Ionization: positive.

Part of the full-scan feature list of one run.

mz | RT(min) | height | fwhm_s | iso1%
546.749 | 4.02 | 7.6e3 | 2 | -
906.214 | 4.02 | 7.4e3 | 2 | 98
685.414 | 4.02 | 7.1e3 | 2 | -
684.927 | 4.02 | 6.9e3 | 2 | -
552.921 | 4.02 | 6.3e3 | 2 | -
550.554 | 4.02 | 6.2e3 | 2 | -
678.924 | 4.02 | 5.9e3 | 2 | 45
547.535 | 4.02 | 5.3e3 | 2 | -
786.600 | 4.02 | 5.0e3 | 20 | -
559.949 | 4.03 | 3.1e4 | 2 | -
558.961 | 4.03 | 2.8e4 | 2 | -
694.191 | 4.03 | 2.8e4 | 2 | 42
695.428 | 4.03 | 2.5e4 | 2 | 36
559.749 | 4.03 | 2.3e4 | 2 | -
560.152 | 4.03 | 2.3e4 | 2 | -
560.945 | 4.03 | 2.0e4 | 1 | -
693.939 | 4.03 | 1.9e4 | 2 | -
559.161 | 4.03 | 1.9e4 | 2 | -
695.178 | 4.03 | 1.7e4 | 2 | 109
558.757 | 4.03 | 1.7e4 | 2 | -
561.144 | 4.03 | 1.5e4 | 2 | -
696.674 | 4.03 | 1.2e4 | 2 | -
919.908 | 4.03 | 1.2e4 | 2 | -
560.350 | 4.03 | 1.1e4 | 2 | -
564.356 | 4.03 | 9.9e3 | 2 | -
695.929 | 4.03 | 9.3e3 | 2 | 97
559.359 | 4.03 | 9.3e3 | 2 | -
556.544 | 4.03 | 9.2e3 | 1 | -
920.891 | 4.03 | 8.0e3 | 2 | 121
561.344 | 4.03 | 7.0e3 | 2 | -
555.348 | 4.03 | 6.4e3 | 2 | -
562.127 | 4.03 | 5.1e3 | 1 | -
564.927 | 4.03 | 3.8e3 | 2 | -
697.906 | 4.03 | 3.8e3 | 1 | -
567.766 | 4.03 | 3.5e4 | 2 | -
568.555 | 4.03 | 3.3e4 | 2 | -
705.196 | 4.03 | 3.1e4 | 2 | -
568.956 | 4.03 | 3.1e4 | 2 | -
706.435 | 4.03 | 2.7e4 | 2 | -
567.966 | 4.03 | 2.5e4 | 2 | -
567.563 | 4.03 | 2.4e4 | 2 | -
704.947 | 4.03 | 2.3e4 | 2 | 99
706.184 | 4.03 | 2.0e4 | 2 | 114
569.158 | 4.03 | 1.3e4 | 2 | -
705.698 | 4.03 | 1.3e4 | 2 | -
935.896 | 4.03 | 1.1e4 | 2 | 88
933.913 | 4.03 | 1.1e4 | 2 | 149
568.166 | 4.03 | 1.1e4 | 2 | -
706.935 | 4.03 | 1.0e4 | 2 | -
565.347 | 4.03 | 9.6e3 | 2 | -
570.534 | 4.03 | 8.8e3 | 2 | -
565.549 | 4.03 | 8.6e3 | 2 | -
565.148 | 4.03 | 8.6e3 | 1 | -
570.934 | 4.03 | 7.5e3 | 2 | -
564.557 | 4.03 | 6.8e3 | 1 | -
564.156 | 4.03 | 6.6e3 | 2 | -
561.725 | 4.03 | 5.9e3 | 2 | -
573.732 | 4.03 | 4.2e3 | 2 | -
577.760 | 4.04 | 3.8e4 | 2 | -
569.748 | 4.04 | 2.8e4 | 2 | -
569.949 | 4.04 | 2.0e4 | 2 | -
707.427 | 4.04 | 9.7e3 | 2 | 113
570.734 | 4.04 | 9.4e3 | 2 | -
578.160 | 4.04 | 7.3e3 | 2 | -
581.540 | 4.04 | 5.9e3 | 2 | -
574.935 | 4.04 | 5.2e3 | 2 | -
711.691 | 4.04 | 4.6e3 | 1 | 112
568.359 | 4.04 | 4.2e3 | 2 | -
256.954 | 4.04 | 3.9e3 | 2 | -
716.203 | 4.04 | 3.8e4 | 2 | -
578.553 | 4.04 | 3.5e4 | 2 | -
717.442 | 4.04 | 3.1e4 | 2 | -
576.370 | 4.04 | 2.8e4 | 2 | -
576.772 | 4.04 | 2.8e4 | 2 | -
717.189 | 4.04 | 2.4e4 | 2 | 99
578.356 | 4.04 | 2.4e4 | 2 | -
715.952 | 4.04 | 2.3e4 | 2 | 130
718.685 | 4.04 | 1.5e4 | 2 | -
948.589 | 4.04 | 1.4e4 | 2 | 146
716.706 | 4.04 | 1.3e4 | 2 | -
573.162 | 4.04 | 1.3e4 | 2 | -
574.152 | 4.04 | 1.3e4 | 2 | -
718.426 | 4.04 | 1.3e4 | 2 | 95
576.969 | 4.04 | 1.2e4 | 2 | -
579.538 | 4.04 | 1.2e4 | 2 | -
717.945 | 4.04 | 1.2e4 | 2 | -
578.956 | 4.04 | 1.1e4 | 2 | -
950.244 | 4.04 | 1.0e4 | 2 | 152
586.961 | 4.04 | 8.7e3 | 2 | -
574.356 | 4.04 | 8.5e3 | 2 | -
573.365 | 4.04 | 8.1e3 | 2 | -
952.562 | 4.04 | 5.0e3 | 2 | -
951.895 | 4.04 | 4.4e3 | 1 | -
579.938 | 4.04 | 4.3e3 | 2 | -
719.673 | 4.04 | 4.0e3 | 1 | 120
727.209 | 4.05 | 3.9e4 | 2 | 45
728.447 | 4.05 | 3.7e4 | 2 | -
587.159 | 4.05 | 3.4e4 | 2 | -
585.174 | 4.05 | 3.3e4 | 2 | -
576.568 | 4.05 | 3.2e4 | 3 | -
587.555 | 4.05 | 3.1e4 | 2 | -
726.957 | 4.05 | 2.6e4 | 2 | 128
585.781 | 4.05 | 1.9e4 | 2 | -
728.949 | 4.05 | 1.6e4 | 2 | -
582.960 | 4.05 | 1.5e4 | 2 | -
587.756 | 4.05 | 1.4e4 | 2 | -
583.159 | 4.05 | 1.3e4 | 2 | -
581.765 | 4.05 | 8.5e3 | 1 | -
579.336 | 4.05 | 8.3e3 | 2 | -
591.341 | 4.05 | 7.6e3 | 2 | -
967.232 | 4.05 | 5.9e3 | 1 | -
719.921 | 4.05 | 5.8e3 | 2 | -
583.737 | 4.05 | 5.2e3 | 2 | -
968.880 | 4.05 | 5.2e3 | 2 | -
730.925 | 4.05 | 5.2e3 | 2 | -
722.697 | 4.05 | 5.1e3 | 1 | -
732.427 | 4.05 | 5.0e3 | 2 | -
595.568 | 4.05 | 2.8e4 | 2 | -
728.192 | 4.05 | 2.3e4 | 3 | 131
729.686 | 4.05 | 1.7e4 | 2 | -
581.968 | 4.05 | 1.5e4 | 2 | -
963.261 | 4.05 | 1.4e4 | 2 | 164
964.926 | 4.05 | 1.3e4 | 2 | 135
588.141 | 4.05 | 1.3e4 | 2 | -
729.440 | 4.05 | 1.2e4 | 2 | 108
588.542 | 4.05 | 1.2e4 | 2 | -
722.943 | 4.05 | 8.7e3 | 2 | -
733.957 | 4.05 | 8.2e3 | 1 | -
588.740 | 4.05 | 6.1e3 | 2 | -
580.756 | 4.05 | 5.6e3 | 1 | -
592.340 | 4.05 | 4.9e3 | 2 | -
730.678 | 4.05 | 4.8e3 | 1 | -
737.964 | 4.06 | 2.7e4 | 2 | 125
739.204 | 4.06 | 2.7e4 | 2 | 125
594.580 | 4.06 | 2.5e4 | 2 | -
590.772 | 4.06 | 2.1e4 | 2 | -
740.700 | 4.06 | 1.9e4 | 2 | -
596.567 | 4.06 | 1.8e4 | 2 | -
597.147 | 4.06 | 1.8e4 | 2 | -
591.767 | 4.06 | 1.7e4 | 2 | -
977.942 | 4.06 | 1.7e4 | 2 | 155
596.947 | 4.06 | 1.7e4 | 2 | 35
979.597 | 4.06 | 1.4e4 | 2 | 141
590.973 | 4.06 | 1.4e4 | 2 | -
597.347 | 4.06 | 1.3e4 | 2 | -
605.748 | 4.06 | 1.1e4 | 2 | 49
594.778 | 4.06 | 1.1e4 | 2 | -
585.969 | 4.06 | 1.1e4 | 2 | -
608.754 | 4.06 | 9.3e3 | 1 | -
599.149 | 4.06 | 8.9e3 | 2 | -
596.747 | 4.06 | 8.9e3 | 2 | -
592.545 | 4.06 | 7.5e3 | 2 | -
600.146 | 4.06 | 7.4e3 | 2 | -
981.243 | 4.06 | 7.4e3 | 2 | 139
597.547 | 4.06 | 7.1e3 | 1 | -
982.894 | 4.06 | 7.0e3 | 1 | 115
741.931 | 4.06 | 5.9e3 | 2 | -
742.181 | 4.06 | 5.0e3 | 1 | -
605.170 | 4.06 | 3.9e4 | 2 | -
604.768 | 4.06 | 3.7e4 | 2 | -
604.378 | 4.06 | 3.4e4 | 2 | -
603.387 | 4.06 | 2.9e4 | 2 | -
750.212 | 4.06 | 2.8e4 | 2 | 114
748.972 | 4.06 | 2.8e4 | 2 | 129
751.703 | 4.06 | 2.2e4 | 2 | -
599.579 | 4.06 | 2.1e4 | 2 | -
749.725 | 4.06 | 2.1e4 | 2 | -
605.955 | 4.06 | 2.0e4 | 2 | -
600.571 | 4.06 | 2.0e4 | 2 | -
992.617 | 4.06 | 1.9e4 | 2 | 162
605.371 | 4.06 | 1.9e4 | 2 | -
994.271 | 4.06 | 1.7e4 | 2 | 142
599.780 | 4.06 | 1.5e4 | 1 | -
606.152 | 4.06 | 1.3e4 | 2 | -
600.370 | 4.06 | 1.2e4 | 2 | -
603.581 | 4.06 | 1.1e4 | 2 | -
996.253 | 4.06 | 1.1e4 | 2 | -
744.965 | 4.06 | 9.7e3 | 2 | -
606.352 | 4.06 | 9.5e3 | 1 | -
506.979 | 4.06 | 9.0e3 | 2 | -
601.349 | 4.06 | 8.8e3 | 2 | -
996.587 | 4.06 | 8.7e3 | 1 | -
605.552 | 4.06 | 8.0e3 | 2 | -
608.950 | 4.06 | 7.2e3 | 2 | -
607.953 | 4.06 | 7.0e3 | 2 | -
503.310 | 4.06 | 6.9e3 | 2 | 84
754.438 | 4.06 | 6.7e3 | 2 | -
997.571 | 4.06 | 6.3e3 | 1 | 168
743.186 | 4.06 | 5.9e3 | 1 | -
753.189 | 4.06 | 5.8e3 | 1 | -
602.549 | 4.06 | 5.1e3 | 2 | -
761.218 | 4.07 | 3.1e4 | 2 | 117
759.978 | 4.07 | 3.1e4 | 2 | 125
608.583 | 4.07 | 1.9e4 | 1 | -
513.657 | 4.07 | 1.8e4 | 2 | -
762.455 | 4.07 | 1.7e4 | 2 | 104
609.578 | 4.07 | 1.7e4 | 2 | 56
613.381 | 4.07 | 1.6e4 | 2 | -
514.482 | 4.07 | 1.6e4 | 2 | -
614.556 | 4.07 | 1.5e4 | 2 | 48
